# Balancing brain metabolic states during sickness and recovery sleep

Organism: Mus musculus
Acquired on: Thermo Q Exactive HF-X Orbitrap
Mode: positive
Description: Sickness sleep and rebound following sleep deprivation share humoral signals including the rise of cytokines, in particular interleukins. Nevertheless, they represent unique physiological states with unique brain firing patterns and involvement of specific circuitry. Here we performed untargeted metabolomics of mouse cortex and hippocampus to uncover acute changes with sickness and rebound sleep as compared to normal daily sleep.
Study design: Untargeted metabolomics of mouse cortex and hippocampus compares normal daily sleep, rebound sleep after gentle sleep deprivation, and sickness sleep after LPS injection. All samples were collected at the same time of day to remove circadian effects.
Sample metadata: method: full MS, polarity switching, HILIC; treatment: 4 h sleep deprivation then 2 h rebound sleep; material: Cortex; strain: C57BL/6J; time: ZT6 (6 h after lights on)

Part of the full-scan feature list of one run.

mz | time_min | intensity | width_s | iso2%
147.0440 | 7.70 | 1.8e6 | 11 | -
212.0895 | 7.70 | 1.7e6 | 16 | -
121.0558 | 7.70 | 1.6e6 | 10 | -
102.0913 | 7.70 | 1.6e6 | 12 | -
212.1191 | 7.70 | 1.1e6 | 16 | -
269.0392 | 7.70 | 1.0e6 | 11 | -
103.0389 | 7.70 | 9.4e5 | 11 | -
275.1346 | 7.70 | 6.8e5 | 11 | -
97.0558 | 7.70 | 6.4e5 | 11 | -
212.1044 | 7.70 | 5.7e5 | 8 | -
393.1683 | 7.70 | 5.1e5 | 8 | -
162.7142 | 7.70 | 3.8e5 | 11 | -
429.0882 | 7.70 | 3.7e5 | 209 | -
182.1009 | 7.70 | 3.6e5 | 10 | -
161.5139 | 7.70 | 3.5e5 | 9 | -
184.1078 | 7.70 | 3.4e5 | 7 | -
262.0650 | 7.70 | 2.6e5 | 7 | -
123.0440 | 7.72 | 4.0e6 | 8 | -
162.1092 | 7.72 | 3.0e6 | 6 | -
212.0894 | 7.72 | 1.7e6 | 16 | -
163.1095 | 7.72 | 1.3e6 | 11 | -
101.0693 | 7.72 | 1.2e6 | 10 | -
438.1582 | 7.72 | 1.0e6 | 9 | -
212.1202 | 7.72 | 9.8e5 | 43 | -
430.1376 | 7.72 | 5.7e5 | 8 | -
383.2092 | 7.72 | 4.9e5 | 7 | -
463.1455 | 7.72 | 4.6e5 | 149 | -
173.0209 | 7.72 | 3.9e5 | 11 | -
139.1118 | 7.72 | 3.8e5 | 133 | -
219.1338 | 7.72 | 3.7e5 | 9 | -
145.0865 | 7.72 | 3.5e5 | 9 | -
365.1612 | 7.72 | 3.5e5 | 8 | -
204.0630 | 7.72 | 2.4e5 | 6 | -
144.0655 | 7.74 | 3.8e6 | 9 | -
162.0957 | 7.74 | 3.6e6 | 5 | -
125.0507 | 7.74 | 3.3e6 | 10 | -
212.0707 | 7.74 | 1.0e6 | 47 | -
93.0609 | 7.74 | 8.7e5 | 10 | -
403.1957 | 7.74 | 5.7e5 | 12 | -
373.1818 | 7.74 | 5.6e5 | 7 | -
375.1883 | 7.74 | 4.5e5 | 8 | -
115.0865 | 7.74 | 4.2e5 | 11 | -
212.0772 | 7.74 | 2.9e5 | 19 | -
183.0783 | 7.74 | 2.7e5 | 15 | -
104.0623 | 7.74 | 2.6e5 | 40 | -
130.0675 | 7.76 | 5.4e6 | 7 | -
191.1050 | 7.76 | 5.0e6 | 9 | -
127.0759 | 7.76 | 2.6e6 | 10 | -
156.0743 | 7.76 | 2.4e6 | 10 | -
98.0777 | 7.76 | 1.7e6 | 10 | -
149.0507 | 7.76 | 1.5e6 | 10 | -
173.0808 | 7.76 | 1.1e6 | 216 | -
95.0491 | 7.76 | 8.7e5 | 10 | -
144.0962 | 7.76 | 8.2e5 | 10 | -
194.1125 | 7.76 | 4.5e5 | 11 | -
121.0647 | 7.76 | 4.3e5 | 12 | -
395.1753 | 7.76 | 4.2e5 | 9 | -
225.1312 | 7.76 | 3.6e5 | 53 | -
235.0803 | 7.76 | 3.1e5 | 40 | -
109.0648 | 7.76 | 2.6e5 | 14 | -
129.0642 | 7.77 | 2.9e5 | 9 | -
147.1209 | 7.79 | 3.5e6 | 10 | -
276.1438 | 7.79 | 2.3e6 | 12 | -
202.1800 | 7.79 | 1.5e6 | 20 | -
212.1009 | 7.79 | 1.5e6 | 92 | -
168.0688 | 7.79 | 4.6e5 | 175 | -
192.1131 | 7.79 | 4.2e5 | 11 | -
146.1205 | 7.79 | 4.2e5 | 7 | -
146.1324 | 7.79 | 3.1e5 | 7 | -
182.0868 | 7.79 | 2.9e5 | 8 | -
101.0709 | 7.81 | 7.8e5 | 12 | -
83.0603 | 7.81 | 7.2e5 | 88 | -
112.0869 | 7.81 | 7.2e5 | 6 | -
146.1212 | 7.81 | 4.4e5 | 6 | -
87.0441 | 7.81 | 3.7e5 | 11 | -
195.1225 | 7.81 | 3.6e5 | 5 | -
279.1184 | 7.81 | 3.2e5 | 14 | -
146.1315 | 7.81 | 3.1e5 | 12 | -
122.0811 | 7.83 | 4.7e6 | 23 | -
124.0869 | 7.83 | 4.3e6 | 17 | -
166.0532 | 7.83 | 2.2e6 | 10 | -
172.1695 | 7.83 | 1.6e6 | 19 | -
134.1175 | 7.83 | 7.3e5 | 14 | -
344.0907 | 7.83 | 3.7e5 | 9 | -
172.0670 | 7.85 | 4.7e6 | 9 | -
234.0769 | 7.87 | 3.4e6 | 81 | -
86.0600 | 7.87 | 1.6e6 | 55 | -
144.1019 | 7.87 | 3.3e5 | 11 | -
97.0648 | 7.87 | 2.8e5 | 120 | -
201.0157 | 7.87 | 2.4e5 | 9 | -
128.1070 | 7.89 | 4.5e6 | 9 | -
135.1015 | 7.89 | 3.0e6 | 15 | -
145.0997 | 7.89 | 1.6e6 | 6 | -
262.1283 | 7.89 | 4.3e5 | 10 | -
104.0789 | 7.89 | 2.4e5 | 58 | -
250.0507 | 7.91 | 8.4e5 | 81 | -
391.9601 | 7.91 | 4.1e5 | 27 | -
194.1175 | 7.93 | 9.9e5 | 73 | -
217.1545 | 7.93 | 8.5e5 | 9 | -
205.0683 | 7.96 | 4.7e6 | 8 | -
183.0863 | 7.96 | 3.9e6 | 10 | -
129.0546 | 7.96 | 7.6e5 | 11 | -
111.0440 | 7.96 | 5.2e5 | 16 | -
378.1502 | 7.96 | 3.7e5 | 9 | -
313.9828 | 7.96 | 3.6e5 | 31 | -
309.0416 | 7.96 | 2.7e5 | 7 | -
400.1323 | 7.96 | 2.5e5 | 9 | -
83.0491 | 7.96 | 2.5e5 | 12 | -
192.0502 | 7.98 | 3.2e6 | 16 | -
200.1128 | 7.98 | 1.0e6 | 10 | -
165.0757 | 7.98 | 5.8e5 | 10 | -
246.1447 | 7.98 | 5.2e5 | 9 | -
147.0652 | 7.98 | 4.0e5 | 11 | -
304.0863 | 7.98 | 2.6e5 | 10 | -
282.1194 | 8.00 | 4.2e6 | 11 | -
176.9712 | 8.00 | 2.4e6 | 24 | -
248.1126 | 8.00 | 8.2e5 | 10 | -
150.0775 | 8.00 | 5.4e5 | 10 | -
358.1704 | 8.02 | 2.6e5 | 8 | -
125.0710 | 8.04 | 2.1e6 | 37 | -
130.1590 | 8.04 | 1.9e6 | 33 | -
105.0739 | 8.04 | 1.4e6 | 62 | -
90.0913 | 8.04 | 6.2e5 | 19 | -
350.1012 | 8.04 | 5.5e5 | 10 | -
272.1337 | 8.04 | 4.8e5 | 9 | -
277.0891 | 8.04 | 3.4e5 | 10 | -
212.1050 | 8.04 | 3.2e5 | 15 | -
167.0339 | 8.04 | 2.5e5 | 11 | -
99.0440 | 8.04 | 2.5e5 | 31 | -
220.1905 | 8.06 | 7.4e5 | 15 | -
212.1213 | 8.06 | 6.3e5 | 16 | -
413.1761 | 8.08 | 2.4e6 | 9 | -
198.0971 | 8.08 | 2.0e6 | 6 | -
86.0600 | 8.08 | 1.6e6 | 26 | -
543.1825 | 8.08 | 7.3e5 | 10 | -
641.2005 | 8.08 | 6.9e5 | 9 | -
214.0707 | 8.08 | 3.4e5 | 11 | -
232.0814 | 8.08 | 3.0e5 | 9 | -
151.0389 | 8.08 | 2.8e5 | 11 | -
124.0869 | 8.09 | 4.2e6 | 14 | -
322.1064 | 8.09 | 2.0e6 | 10 | -
348.0687 | 8.09 | 1.2e6 | 12 | -
121.0284 | 8.09 | 1.1e6 | 11 | -
256.0813 | 8.09 | 8.7e5 | 9 | -
146.9803 | 8.09 | 6.6e5 | 86 | -
197.0445 | 8.09 | 5.0e5 | 10 | -
196.0605 | 8.09 | 2.7e5 | 9 | -
212.1120 | 8.09 | 2.4e5 | 19 | -
395.1654 | 8.11 | 3.6e5 | 9 | -
212.1063 | 8.11 | 2.5e5 | 24 | -
314.0842 | 8.13 | 8.7e5 | 11 | -
112.0756 | 8.13 | 3.7e5 | 15 | -
147.0764 | 8.13 | 3.4e5 | 62 | -
349.1172 | 8.15 | 4.5e6 | 25 | 5
170.0924 | 8.15 | 3.3e6 | 41 | -
210.0609 | 8.15 | 2.4e6 | 19 | -
144.9821 | 8.15 | 1.6e6 | 82 | -
423.1824 | 8.15 | 9.0e5 | 29 | -
261.1191 | 8.15 | 4.2e5 | 11 | -
132.0655 | 8.15 | 3.8e5 | 11 | -
192.0502 | 8.19 | 5.1e6 | 5 | -
198.0972 | 8.19 | 2.6e6 | 10 | -
176.9712 | 8.21 | 2.9e6 | 6 | -
176.0917 | 8.21 | 1.0e6 | 12 | -
385.1284 | 8.25 | 3.0e6 | 9 | 4
74.0600 | 8.25 | 1.2e6 | 6 | -
148.0604 | 8.25 | 4.5e5 | 37 | -
90.0550 | 8.25 | 4.0e5 | 14 | -
192.0502 | 8.26 | 5.6e6 | 6 | -
308.0907 | 8.26 | 2.5e6 | 28 | -
102.0550 | 8.26 | 2.1e6 | 3 | -
174.0397 | 8.26 | 1.3e6 | 24 | -
254.9482 | 8.26 | 3.5e5 | 20 | -
176.9712 | 8.28 | 3.3e6 | 9 | -
132.1019 | 8.28 | 2.9e6 | 19 | -
203.0525 | 8.28 | 1.6e6 | 15 | -
134.0811 | 8.28 | 1.2e6 | 19 | -
193.9978 | 8.28 | 1.0e6 | 36 | -
187.0601 | 8.28 | 5.5e5 | 13 | -
376.0166 | 8.28 | 2.7e5 | 7 | -
380.9718 | 8.28 | 2.4e5 | 9 | -
156.0291 | 8.28 | 2.4e5 | 15 | -
121.0688 | 8.30 | 2.3e6 | 3 | -
290.1343 | 8.30 | 2.2e6 | 9 | -
263.0735 | 8.30 | 2.2e6 | 10 | 6
194.0659 | 8.30 | 1.4e6 | 13 | -
199.0212 | 8.30 | 7.0e5 | 8 | -
298.0392 | 8.30 | 6.2e5 | 10 | -
198.9531 | 8.30 | 6.2e5 | 15 | -
302.0706 | 8.30 | 4.0e5 | 13 | -
169.0495 | 8.30 | 4.0e5 | 13 | -
263.0023 | 8.30 | 3.8e5 | 9 | -
127.0389 | 8.30 | 3.3e5 | 25 | -
302.9947 | 8.30 | 3.0e5 | 9 | -
365.1050 | 8.30 | 2.8e5 | 11 | -
177.0393 | 8.32 | 5.2e6 | 13 | -
126.0219 | 8.32 | 4.7e6 | 3 | -
212.1194 | 8.32 | 1.1e6 | 15 | -
364.1169 | 8.32 | 8.0e5 | 19 | -
97.0284 | 8.32 | 6.6e5 | 17 | -
168.0767 | 8.32 | 6.0e5 | 9 | -
141.0182 | 8.32 | 5.2e5 | 12 | -
223.0811 | 8.32 | 4.8e5 | 12 | -
129.0182 | 8.32 | 3.5e5 | 12 | -
233.1495 | 8.32 | 3.1e5 | 9 | -
231.0974 | 8.32 | 2.4e5 | 15 | -
128.1069 | 8.34 | 4.1e6 | 78 | -
120.0676 | 8.34 | 8.4e5 | 9 | -
361.0568 | 8.34 | 5.4e5 | 8 | -
124.0869 | 8.36 | 4.2e6 | 26 | -
265.0849 | 8.36 | 2.1e6 | 9 | -
214.0989 | 8.36 | 1.3e6 | 160 | -
296.0973 | 8.36 | 1.0e6 | 9 | -
360.1495 | 8.36 | 6.4e5 | 9 | -
480.1150 | 8.36 | 4.4e5 | 6 | -
162.0760 | 8.36 | 3.9e5 | 29 | -
574.0937 | 8.36 | 3.0e5 | 6 | -
220.0814 | 8.36 | 2.9e5 | 8 | -
74.0600 | 8.38 | 6.2e6 | 11 | -
148.0039 | 8.38 | 1.8e6 | 7 | -
124.0790 | 8.38 | 5.4e5 | 8 | -
213.0920 | 8.38 | 5.1e5 | 63 | -
304.0831 | 8.38 | 3.7e5 | 7 | -
484.1462 | 8.38 | 3.6e5 | 8 | -
301.1078 | 8.38 | 3.2e5 | 8 | -
304.1498 | 8.38 | 3.1e5 | 8 | -
106.0862 | 8.38 | 2.6e5 | 61 | -
106.0620 | 8.38 | 2.4e5 | 6 | -
107.0654 | 8.40 | 5.5e6 | 9 | -
78.0671 | 8.40 | 2.5e6 | 9 | -
143.0485 | 8.40 | 2.4e6 | 3 | -
124.0727 | 8.40 | 1.9e6 | 10 | -
245.0800 | 8.40 | 1.6e6 | 8 | -
118.1226 | 8.40 | 1.1e6 | 15 | -
84.0444 | 8.40 | 6.9e5 | 11 | -
495.1091 | 8.40 | 5.6e5 | 6 | -
250.0905 | 8.40 | 5.2e5 | 9 | -
398.0326 | 8.40 | 5.0e5 | 7 | -
203.1389 | 8.40 | 4.4e5 | 10 | -
301.9856 | 8.40 | 4.2e5 | 8 | -
121.0626 | 8.40 | 3.7e5 | 10 | -
309.0939 | 8.40 | 3.2e5 | 19 | -
389.1039 | 8.40 | 2.6e5 | 10 | -
180.0866 | 8.41 | 1.0e6 | 32 | -
212.1211 | 8.41 | 8.9e5 | 15 | -
773.0764 | 8.41 | 8.6e5 | 7 | -
95.0127 | 8.41 | 7.6e5 | 12 | -
120.0553 | 8.41 | 7.0e5 | 6 | -
107.0702 | 8.41 | 6.9e5 | 398 | -
523.0475 | 8.41 | 6.3e5 | 6 | -
85.0284 | 8.41 | 6.1e5 | 22 | -
145.0495 | 8.41 | 4.0e5 | 18 | -
127.0802 | 8.41 | 3.0e5 | 8 | -
104.1069 | 8.43 | 3.1e6 | 4 | -
135.1015 | 8.43 | 2.8e6 | 80 | -
213.0948 | 8.43 | 9.9e5 | 48 | -
102.1277 | 8.43 | 9.3e5 | 101 | -
120.0760 | 8.43 | 7.2e5 | 6 | -
276.1915 | 8.43 | 5.0e5 | 8 | -
810.1315 | 8.43 | 4.0e5 | 7 | -
247.1287 | 8.43 | 3.9e5 | 7 | -
125.0871 | 8.43 | 3.1e5 | 9 | -
241.1293 | 8.45 | 3.1e6 | 10 | -
126.0327 | 8.45 | 2.3e6 | 6 | -
212.1010 | 8.45 | 1.2e6 | 28 | -
88.1121 | 8.45 | 3.3e5 | 22 | -
205.1182 | 8.45 | 3.2e5 | 7 | -
170.0576 | 8.47 | 5.9e6 | 9 | -
126.0189 | 8.47 | 3.0e6 | 6 | -
174.0761 | 8.47 | 5.5e5 | 7 | -
813.6015 | 8.49 | 1.1e6 | 11 | -
877.1084 | 8.49 | 1.1e6 | 12 | -
442.1276 | 8.49 | 6.8e5 | 6 | -
938.6156 | 8.49 | 6.3e5 | 3 | -
163.0753 | 8.49 | 4.3e5 | 148 | -
259.1069 | 8.51 | 3.9e6 | 4 | -
751.0943 | 8.51 | 2.1e6 | 16 | 26
769.1193 | 8.51 | 9.4e5 | 9 | -
252.0358 | 8.51 | 8.8e5 | 11 | -
126.0126 | 8.51 | 7.4e5 | 3 | -
830.6283 | 8.51 | 6.1e5 | 8 | -
697.6003 | 8.51 | 4.1e5 | 8 | -
125.6113 | 8.51 | 3.1e5 | 6 | -
126.0107 | 8.53 | 5.8e6 | 9 | -
126.0260 | 8.53 | 1.7e6 | 10 | -
688.5868 | 8.53 | 1.7e6 | 11 | -
469.1973 | 8.53 | 1.0e6 | 8 | -
643.1062 | 8.53 | 6.1e5 | 7 | -
464.1434 | 8.53 | 4.2e5 | 7 | -
108.0113 | 8.54 | 4.0e6 | 10 | -
233.1131 | 8.54 | 2.0e6 | 10 | -
628.0753 | 8.54 | 1.6e6 | 12 | -
363.0866 | 8.54 | 1.3e6 | 10 | -
174.0873 | 8.54 | 1.3e6 | 11 | -
518.0919 | 8.54 | 1.2e6 | 12 | -
768.1207 | 8.54 | 9.4e5 | 11 | -
822.1149 | 8.54 | 5.8e5 | 9 | -
877.6075 | 8.54 | 4.4e5 | 7 | -
80.9637 | 8.54 | 3.1e5 | 7 | -
376.0508 | 8.56 | 5.7e6 | 9 | -
258.0962 | 8.56 | 3.9e6 | 8 | -
361.0870 | 8.56 | 3.6e6 | 11 | -
876.1090 | 8.56 | 2.7e6 | 10 | -
393.0773 | 8.56 | 1.7e6 | 10 | -
634.5928 | 8.56 | 1.2e6 | 11 | -
697.1005 | 8.56 | 1.1e6 | 10 | -
814.1028 | 8.56 | 8.3e5 | 8 | -
939.6153 | 8.56 | 8.0e5 | 7 | -
327.0076 | 8.56 | 7.0e5 | 217 | -
150.0267 | 8.56 | 6.9e5 | 123 | -
440.0605 | 8.56 | 5.5e5 | 8 | -
98.9841 | 8.58 | 3.5e6 | 8 | -
127.0190 | 8.58 | 3.4e6 | 10 | -
446.1587 | 8.58 | 3.3e6 | 12 | -
445.1623 | 8.58 | 1.1e6 | 10 | -
329.0047 | 8.58 | 7.9e5 | 337 | -
169.0442 | 8.58 | 6.3e5 | 11 | -
515.2123 | 8.60 | 3.2e6 | 7 | -
283.1096 | 8.60 | 2.6e6 | 9 | -
261.6045 | 8.60 | 2.1e6 | 6 | -
86.0964 | 8.60 | 1.7e6 | 8 | -
240.0995 | 8.60 | 1.4e6 | 6 | -
259.1457 | 8.60 | 1.1e6 | 9 | -
129.0210 | 8.60 | 7.4e5 | 10 | -
71.0719 | 8.60 | 5.6e5 | 7 | -
71.0725 | 8.60 | 5.4e5 | 7 | -
815.1001 | 8.60 | 4.7e5 | 11 | -
259.3200 | 8.62 | 2.1e6 | 8 | -
256.9082 | 8.62 | 2.0e6 | 9 | -
129.0910 | 8.62 | 7.2e5 | 239 | -
258.0736 | 8.64 | 5.3e6 | 11 | -
336.0870 | 8.64 | 3.9e6 | 11 | -
389.1790 | 8.66 | 4.5e6 | 7 | -
446.1194 | 8.66 | 5.0e5 | 15 | -
72.0552 | 8.67 | 1.6e6 | 3 | -
186.1059 | 8.67 | 1.3e6 | 7 | -
230.0956 | 8.69 | 6.0e6 | 8 | -
215.0695 | 8.69 | 4.6e6 | 6 | -
325.1536 | 8.71 | 1.3e6 | 6 | -
94.0620 | 8.71 | 1.2e6 | 12 | -
131.6352 | 8.73 | 2.4e6 | 12 | -
72.0553 | 8.73 | 2.2e6 | 10 | -
132.5189 | 8.75 | 5.3e6 | 13 | -
131.6366 | 8.75 | 5.0e6 | 12 | -
87.0787 | 8.75 | 2.5e6 | 13 | -
132.5204 | 8.75 | 2.2e6 | 9 | -
65.7854 | 8.75 | 1.5e6 | 9 | -
264.1430 | 8.77 | 2.7e6 | 9 | -
87.0168 | 8.77 | 1.3e6 | 13 | -
479.1391 | 8.79 | 3.7e6 | 8 | -
115.0502 | 8.79 | 2.4e6 | 13 | -
136.0617 | 8.80 | 6.1e6 | 13 | -
695.1327 | 8.80 | 4.5e6 | 10 | -
349.0668 | 8.80 | 2.4e6 | 12 | -
87.0161 | 8.80 | 1.5e6 | 12 | -
238.9910 | 8.80 | 1.1e6 | 17 | -
343.1642 | 8.82 | 3.9e6 | 13 | -
426.0472 | 8.84 | 1.6e6 | 6 | -
261.1442 | 8.86 | 3.7e6 | 8 | -
84.0440 | 8.86 | 2.3e6 | 4 | -
112.9998 | 8.86 | 1.7e6 | 8 | -
655.1531 | 8.86 | 8.4e5 | 6 | -
255.1448 | 8.88 | 2.4e6 | 7 | -
519.1788 | 8.88 | 1.6e6 | 7 | -
110.0270 | 8.88 | 1.5e6 | 7 | -
559.1577 | 8.88 | 9.4e5 | 7 | -
217.1294 | 8.90 | 5.4e6 | 8 | -
83.0603 | 8.90 | 4.0e6 | 8 | -
120.0655 | 8.90 | 1.4e6 | 9 | -
615.1742 | 8.92 | 5.5e6 | 10 | -
77.0213 | 8.92 | 4.0e6 | 9 | -
309.0888 | 8.92 | 3.3e6 | 8 | -
77.0220 | 8.92 | 2.8e6 | 10 | -
428.0365 | 8.92 | 1.7e6 | 9 | -
189.1233 | 8.92 | 1.6e6 | 8 | -
100.0215 | 8.92 | 1.2e6 | 10 | -
346.0468 | 8.92 | 6.9e5 | 18 | -
349.1174 | 8.92 | 6.4e5 | 4 | -
236.1128 | 8.92 | 5.9e5 | 8 | -
77.2721 | 8.92 | 5.0e5 | 4 | -
233.0589 | 8.93 | 3.5e6 | 11 | -
130.0371 | 8.93 | 3.1e6 | 11 | -
217.1070 | 8.93 | 2.6e6 | 474 | -
291.0642 | 8.93 | 1.8e6 | 9 | -
290.0802 | 8.93 | 1.1e6 | 7 | -
73.7891 | 8.93 | 1.0e6 | 9 | -
219.1742 | 8.93 | 6.7e5 | 11 | -
259.1133 | 8.93 | 6.3e5 | 7 | -
83.1390 | 8.93 | 6.0e5 | 7 | -
247.1663 | 8.93 | 5.7e5 | 12 | -
542.0679 | 8.95 | 4.9e6 | 10 | -
162.0219 | 8.95 | 2.2e6 | 8 | -
245.0589 | 8.95 | 1.1e6 | 11 | -
73.7898 | 8.95 | 6.8e5 | 8 | -
130.0615 | 8.97 | 6.0e6 | 7 | -
142.0321 | 8.97 | 1.3e6 | 9 | -
199.1691 | 8.97 | 5.4e5 | 6 | -
464.1430 | 8.97 | 4.8e5 | 6 | -
130.0457 | 8.99 | 3.3e6 | 11 | -
130.0629 | 8.99 | 2.8e6 | 11 | -
